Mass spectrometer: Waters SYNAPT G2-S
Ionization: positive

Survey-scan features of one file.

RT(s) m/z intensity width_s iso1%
642 161.107 3.2e2 25 -
642 255.123 2.8e2 20 -
646 796.587 1.6e3 33 -
646 130.065 6.3e2 73 -
646 233.079 4.9e2 20 -
646 812.601 4.0e2 25 -
646 840.568 4.0e2 15 -
650 631.468 2.0e3 16 -
650 199.180 1.2e3 173 -
650 818.573 1.1e3 28 -
650 643.526 6.9e2 20 -
650 705.477 6.9e2 20 -
650 335.125 6.8e2 68 -
650 245.100 5.6e2 68 -
650 789.607 5.5e2 33 -
655 844.541 1.5e3 28 -
655 819.569 1.4e3 28 -
655 679.465 1.4e3 16 -
655 818.559 1.4e3 28 -
655 816.583 1.1e3 32 -
655 659.496 1.1e3 28 -
655 301.075 7.9e2 16 -
655 213.146 7.7e2 93 -
655 819.068 4.8e2 20 -
655 136.112 4.8e2 141 -
655 671.568 4.6e2 45 -
658 743.574 7.9e2 40 -
658 618.618 6.9e2 33 -
658 820.542 5.7e2 93 -
658 125.071 4.6e2 125 -
663 802.535 1.9e3 24 41
663 257.136 1.1e3 53 -
663 790.561 1.0e3 25 -
663 715.490 9.6e2 25 -
663 766.545 9.2e2 28 -
663 633.484 8.7e2 20 -
663 658.607 7.0e2 45 -
663 812.547 5.8e2 20 -
663 230.143 5.0e2 73 -
663 215.090 3.9e2 76 -
